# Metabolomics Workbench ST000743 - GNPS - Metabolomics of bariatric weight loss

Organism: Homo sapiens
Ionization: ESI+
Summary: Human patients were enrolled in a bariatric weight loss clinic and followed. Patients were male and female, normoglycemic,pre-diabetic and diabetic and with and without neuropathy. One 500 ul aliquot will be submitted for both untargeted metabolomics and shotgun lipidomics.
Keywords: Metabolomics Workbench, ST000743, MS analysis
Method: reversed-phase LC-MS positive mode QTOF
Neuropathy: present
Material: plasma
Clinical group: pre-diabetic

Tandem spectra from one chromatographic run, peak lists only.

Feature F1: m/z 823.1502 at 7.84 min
184.0744,27
626.5897,7
640.6072,39
653.6254,7
750.5684,12
751.5753,13
751.5986,9
763.5474,8
764.5952,100
764.6317,13
776.5839,9
777.5848,8
777.6172,8
808.6004,6
809.6187,21
809.6487,71
810.6591,75
823.1527,52

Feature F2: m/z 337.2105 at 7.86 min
59.0638,100
279.0902,14
337.2113,63

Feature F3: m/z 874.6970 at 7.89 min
184.0735,50
815.5784,5
816.6654,100

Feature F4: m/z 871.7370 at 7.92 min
184.0735,11
813.6844,100
871.7277,22

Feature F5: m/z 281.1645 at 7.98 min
149.0235,49
150.0271,71
151.0287,100
206.0895,6
207.0915,13
281.1664,22

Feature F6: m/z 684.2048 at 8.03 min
147.0675,1
207.0287,2
221.0846,4
267.0038,2
281.0488,3
295.0991,1
341.0173,13
355.0715,8
400.9801,1
400.9972,1
429.0866,19
445.1163,1
684.2020,100

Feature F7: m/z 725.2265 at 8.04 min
609.3928,5
643.5284,100
643.5667,9
665.4721,4
666.4819,9
725.2264,13

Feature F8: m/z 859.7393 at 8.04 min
184.0725,14
801.6837,100
859.7322,25

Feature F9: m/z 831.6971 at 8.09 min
184.0727,10
300.2950,1
648.4942,1
650.6370,1
650.6645,1
651.6406,5
651.6732,1
668.6465,1
668.6752,1
669.6598,17
765.6005,1
813.7071,1
824.6497,1
825.6732,1
829.0313,1
831.6959,100

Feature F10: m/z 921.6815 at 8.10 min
301.1380,9
642.5928,4
643.5254,100

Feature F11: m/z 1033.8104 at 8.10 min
413.2652,26
642.5765,8
643.5233,100
1033.8112,70

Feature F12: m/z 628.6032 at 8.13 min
250.2515,1
262.2513,12
264.2698,13
280.2594,3
282.2742,3
328.2821,1
340.2988,1
341.2931,2
342.3150,3
411.3403,7
439.3721,2
439.3866,3
593.5325,1
593.5477,4
610.5869,4
610.6098,2
611.5186,1
628.5978,100

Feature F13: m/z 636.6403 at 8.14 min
59.0622,8
264.2684,27
282.2801,9
337.2777,8
339.2961,5
600.5976,14
601.5180,10
618.6230,99
619.5192,11
636.6345,100

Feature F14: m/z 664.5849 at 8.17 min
252.2696,5
264.2686,19
337.2744,11
339.2887,19
365.3028,10
367.3214,10
440.2079,4
495.2618,4
496.2677,17
552.3317,19
607.3853,4
608.3959,31
616.5994,7
628.6082,24
629.5522,51
646.6139,94
647.5632,13
664.5935,100

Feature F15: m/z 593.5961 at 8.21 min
309.3239,14
309.3444,3
310.3116,30
327.3335,13
575.5858,4
593.5964,100

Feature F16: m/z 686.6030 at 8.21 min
113.1294,4
149.0250,29
167.0351,5
261.1511,8
279.1579,34
391.2852,94
686.6001,100

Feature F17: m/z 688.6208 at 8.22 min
59.0597,4
149.0211,2
277.2196,3
281.1680,2
339.2772,1
341.3028,14
393.2939,1
503.3149,4
671.5098,6
688.6229,100

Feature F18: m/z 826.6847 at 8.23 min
184.0735,19
654.6138,7
767.6066,2
778.6130,15
779.6090,2
815.7019,52
816.7033,3
826.6752,100

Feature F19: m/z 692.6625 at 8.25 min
59.0632,6
301.1418,19
302.1464,8
413.2612,31
414.2727,58
692.6626,100

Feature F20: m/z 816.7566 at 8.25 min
125.0001,6
184.0733,100
185.0762,36
758.5721,4
798.6937,17
814.1005,9

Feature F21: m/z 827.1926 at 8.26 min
184.0727,30
654.6158,13
778.6071,25
779.6102,18
815.6974,100
816.7059,86
827.1951,31

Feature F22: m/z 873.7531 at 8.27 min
184.0730,14
815.7003,100
873.7527,18

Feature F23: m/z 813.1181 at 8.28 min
184.0737,47
264.2663,30
614.6284,13
632.6351,45
633.6432,8
650.6459,5
794.6888,100
795.6920,13

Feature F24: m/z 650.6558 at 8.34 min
264.2686,30
282.2781,4
614.6229,8
632.6314,100
650.6463,50

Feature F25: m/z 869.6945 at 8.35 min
184.0732,5
778.6111,3
779.6143,3
782.5663,2
809.6581,3
810.6034,3
811.6021,24
837.6806,18
838.6818,17
841.6118,2
841.6440,1
842.6339,1
869.6831,100

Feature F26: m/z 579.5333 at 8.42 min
301.1417,100
579.5342,74

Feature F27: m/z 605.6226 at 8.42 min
252.2675,10
253.2713,6
264.2686,100
265.2726,80
282.2792,16
283.2844,8
575.5912,9
587.5936,43

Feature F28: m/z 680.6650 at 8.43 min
59.0633,15
495.2687,8
551.3262,11
604.6072,5
607.3917,13
663.4559,44
680.6675,100

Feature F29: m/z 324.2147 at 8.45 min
86.0952,14
102.1300,9
131.0895,2
149.0223,50
205.0861,10
279.1591,43
289.2162,15
307.2611,6
324.2136,100

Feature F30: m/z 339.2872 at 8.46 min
57.0707,1
59.0620,6
59.0683,4
60.0664,2
60.0844,3
83.0880,5
95.0868,3
109.1038,1
114.9633,2
121.0994,3
145.0722,3
158.9926,2
176.9598,1
247.2424,2
256.9737,8
265.2605,5
279.0507,5
339.2923,100

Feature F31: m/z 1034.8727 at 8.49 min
413.2666,10
644.5955,100
1034.8706,49

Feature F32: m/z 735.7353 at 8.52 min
88.1130,18
184.0718,1
262.2503,2
282.2792,1
339.2869,2
630.6174,12
648.6373,8
718.5256,2
735.7288,100

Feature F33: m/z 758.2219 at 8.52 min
147.0659,1
184.0730,20
207.0314,1
221.0847,2
281.0495,13
326.9644,1
341.0182,6
355.0688,4
415.0352,4
429.0883,7
503.1066,11
758.2232,100

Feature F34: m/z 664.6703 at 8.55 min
59.0627,11
278.2868,1
279.2888,2
439.2003,1
440.1961,1
495.2668,3
496.2725,7
551.3321,2
552.3334,6
606.6135,2
607.3994,1
608.3955,11
628.6235,2
629.5424,2
646.5867,1
646.6396,14
647.6447,1
664.6722,100

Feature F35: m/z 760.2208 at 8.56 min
184.0739,89
185.0774,5
186.0745,4
281.0553,7
283.0478,6
343.0104,4
505.1209,5
758.1561,4
760.2233,100

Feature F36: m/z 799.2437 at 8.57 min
59.0594,5
149.0276,14
167.0381,5
184.0722,100
185.0805,7
279.1571,4
338.2849,17
391.2956,32
392.2846,66
462.3536,8
463.3815,5
636.5885,6
799.2437,99

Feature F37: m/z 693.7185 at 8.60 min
88.1132,22
293.3039,3
301.1396,6
302.1457,9
303.1493,4
337.2775,3
339.2978,3
396.3611,5
413.2635,14
414.2723,35
415.2760,26
579.5320,7
606.6133,13
657.6375,4
658.5815,23
675.5779,3
675.6451,16
693.7169,100

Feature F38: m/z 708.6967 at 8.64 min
59.0630,7
88.1138,2
284.2714,1
385.3499,1
387.3641,1
430.2319,1
551.3342,1
593.5678,1
607.3842,2
650.6444,1
659.6411,1
663.4481,2
663.4791,1
673.5305,1
673.5934,1
691.4859,2
691.6432,1
708.6981,100

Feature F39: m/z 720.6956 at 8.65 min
59.0617,5
88.1133,1
184.0710,2
369.3521,1
579.5361,15
619.6122,2
644.6409,2
703.5656,1
703.7005,1
720.6966,100

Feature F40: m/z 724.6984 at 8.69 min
88.1129,99
89.1141,14
264.2692,11
282.2847,7
369.3530,44
370.3568,23
371.3606,11
552.3290,10
608.3984,17
618.6237,49
619.6218,68
636.6336,20
637.6355,29
658.6000,9
658.6261,8
664.4587,100
680.5996,10
707.6132,12

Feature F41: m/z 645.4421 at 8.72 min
264.2680,1
278.2899,1
345.1501,1
369.3609,1
383.2223,1
533.3144,1
589.4175,2
627.6346,2
628.4690,1
645.4434,100

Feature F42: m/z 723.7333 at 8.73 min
59.0625,6
88.1129,12
369.3472,8
370.3573,11
495.2698,8
551.3345,14
607.3952,24
618.6328,4
663.4535,83
706.5021,28
723.7271,100

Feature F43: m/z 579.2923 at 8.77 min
301.1421,100
579.2949,20

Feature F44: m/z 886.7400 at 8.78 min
571.4730,3
573.4872,3
575.5016,3
589.4786,3
595.4755,2
597.4818,3
826.6538,3
850.5761,2
851.7132,46
886.7297,100

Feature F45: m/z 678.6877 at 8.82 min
59.0614,12
291.2281,6
292.3014,4
294.3064,2
514.8919,2
580.5329,10
580.5775,7
618.1940,2
642.6487,4
643.6104,3
643.6652,2
660.6061,2
660.6511,24
660.6837,7
661.4274,3
661.6630,6
676.4871,2
678.6870,100

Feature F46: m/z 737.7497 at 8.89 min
88.1132,26
264.2685,3
614.6254,1
632.6333,20
650.6449,9
737.7499,100

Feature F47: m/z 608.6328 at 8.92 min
268.3002,20
286.3088,3
340.3601,7
590.6197,28
591.5982,1
608.6346,100

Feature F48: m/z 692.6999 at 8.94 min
59.0632,7
301.1413,9
302.1466,6
413.2652,21
414.2693,30
657.5704,2
674.6496,1
692.7018,100

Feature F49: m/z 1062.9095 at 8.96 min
413.2641,9
672.6289,100
1045.8259,11
1062.8961,69

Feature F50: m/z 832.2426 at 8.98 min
184.0724,1
221.0832,3
266.9983,1
281.0501,6
295.1032,1
341.0192,2
355.0699,18
415.0367,2
429.0880,3
503.1085,3
577.1294,2
649.5142,4
772.5970,1
773.5048,4
815.2158,1
832.2389,100

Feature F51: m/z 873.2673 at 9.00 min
59.0619,4
184.0734,20
185.0759,1
576.5042,1
601.5263,1
686.6300,2
687.6437,1
771.2460,1
785.6033,2
786.6028,29
815.6918,3
855.7159,1
856.7423,2
870.9357,2
873.2674,100

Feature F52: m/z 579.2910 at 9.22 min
301.1419,100
579.2899,19

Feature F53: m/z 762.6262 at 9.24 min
184.0732,5
463.3789,9
465.3928,26
491.4095,12
519.4423,6
545.4565,8
573.4881,10
601.5222,11
680.6221,100
702.6018,6
745.6295,5

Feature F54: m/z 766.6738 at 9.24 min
88.1126,15
184.0727,7
581.5391,6
680.6304,6
681.6267,100
684.6444,5
704.5997,4
704.6321,5
749.5129,7

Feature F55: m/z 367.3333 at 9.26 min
88.1129,100
89.1159,33
322.3068,6
367.3351,36

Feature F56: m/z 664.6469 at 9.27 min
296.2329,1
369.3530,3
384.3741,1
439.1978,1
440.2035,2
495.2654,3
496.2663,6
551.3328,1
552.3289,7
607.3699,1
607.3998,1
608.3953,12
629.5283,1
629.6312,1
646.6495,2
647.5765,1
647.6740,1
664.6491,100

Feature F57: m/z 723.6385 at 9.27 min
59.0637,5
88.1128,20
340.2870,1
423.3882,2
424.3910,1
495.2642,3
551.3308,2
607.3912,5
618.6509,1
636.6686,8
636.6960,2
663.4536,19
664.4495,1
670.6593,1
688.6169,2
688.6547,2
706.4969,1
723.6316,100

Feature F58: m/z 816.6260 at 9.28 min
184.0720,88
185.0757,11
337.2450,17
601.5024,4
601.5320,5
602.5482,8
696.5901,25
756.5211,11
756.6076,100
757.5190,11
757.6286,5
758.5715,45
798.6868,6
798.7190,8
799.5959,9
814.0886,14

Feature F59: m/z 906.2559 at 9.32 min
184.0752,1
207.0347,1
221.0832,2
267.0017,1
281.0507,3
295.1008,1
341.0204,3
355.0719,9
415.0253,1
415.0480,1
429.0906,13
503.1116,1
577.1179,1
651.1450,1
808.5930,1
889.2290,1
889.7100,1
906.2603,100

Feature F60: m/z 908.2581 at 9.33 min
337.2744,4
355.0712,3
429.0873,4
431.0847,5
597.4868,80
599.5029,86
611.4702,7
613.4832,4
891.7114,33
908.2556,100

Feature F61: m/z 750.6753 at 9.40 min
88.1131,19
451.3771,2
453.3934,5
477.3926,5
479.4078,3
491.4111,2
493.4218,2
505.4236,1
507.4399,3
522.5239,1
533.4501,1
535.4724,1
549.4923,2
561.4812,1
575.5038,5
732.7156,1
748.2811,1
750.6724,100

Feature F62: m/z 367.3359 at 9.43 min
88.1135,100
89.1166,34
322.3071,4
367.3384,25

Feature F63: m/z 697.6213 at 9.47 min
59.0631,9
109.1018,1
382.3512,1
400.3553,1
400.3698,1
413.2879,2
433.3616,2
580.5449,2
582.5444,8
582.5678,1
630.6357,1
638.1420,1
638.1614,2
662.6484,3
680.4658,1
680.6609,1
697.6219,100

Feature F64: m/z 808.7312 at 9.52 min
184.0719,41
523.4692,39
535.4490,7
549.4824,8
549.5031,6
551.5029,19
577.5205,100
578.5188,6
603.5300,7
605.5322,6
605.5612,10
625.5145,25
625.5420,7
749.4946,18
749.5307,28
791.6488,11
791.7348,7
791.7971,6

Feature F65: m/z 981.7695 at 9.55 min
59.0622,19
88.1134,31
221.0851,47
281.0508,83
282.0515,38
341.0192,32
342.0193,20
355.0705,80
356.0704,36
357.0689,37
415.0368,20
429.0889,100
430.0909,73
431.0861,63
503.1108,61
504.1053,55
505.1064,55
921.6838,23

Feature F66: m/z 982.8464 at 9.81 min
88.1125,4
897.6747,4
897.7053,7
899.7211,6
900.7088,98
924.6832,7
924.7216,18
982.8363,100

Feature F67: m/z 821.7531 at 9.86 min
520.4417,29
521.4467,64
522.4568,89
523.4623,100
524.4680,72
547.4613,31
548.4730,41
549.4756,38
550.4834,32
574.4884,19
575.4935,39
576.4969,46
577.5089,18
578.5108,15
602.5223,16
603.5245,51
604.5305,56
804.6986,44

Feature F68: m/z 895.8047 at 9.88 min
337.2743,8
548.4748,8
573.4879,30
574.4907,49
576.5075,7
595.4729,15
596.4763,30
597.4878,46
598.4907,78
599.5036,46
600.5059,78
601.5200,16
602.5213,31
623.5037,9
624.5063,19
650.5198,9
860.7218,12
878.7310,100

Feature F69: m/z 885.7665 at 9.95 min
59.0626,10
868.7278,1
875.7059,1
882.8566,1
882.9289,1
885.7571,100

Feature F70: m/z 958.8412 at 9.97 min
875.7009,4
876.7142,100
900.7096,11

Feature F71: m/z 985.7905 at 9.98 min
59.0643,7
88.1127,33
325.2085,10
603.5323,9
637.4768,5
639.4907,10
645.5089,8
900.7134,47
902.7070,5
902.7497,7
903.7382,77
925.7169,100
926.6528,4
926.7084,7
927.7354,63
941.7221,17
968.8603,6
982.6875,5

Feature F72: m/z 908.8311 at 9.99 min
262.2545,7
264.2657,5
561.4892,35
575.5083,6
587.5032,47
589.5178,6
597.4897,6
599.5036,16
601.5199,5
604.6007,5
610.5961,15
611.5048,49
613.5209,7
623.5042,16
628.6031,10
649.5196,31
890.8344,100
891.7426,54

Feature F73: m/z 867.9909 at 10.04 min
88.1118,30
89.1147,11
550.5011,21
551.5154,27
552.5174,9
563.7801,13
563.8051,31
564.7984,30
565.7906,25
577.5175,15
578.5222,42
578.5403,11
579.5213,100
580.5294,77
599.5026,24
611.8659,17
612.8673,9
799.7021,24

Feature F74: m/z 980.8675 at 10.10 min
102.1289,16
980.8603,100
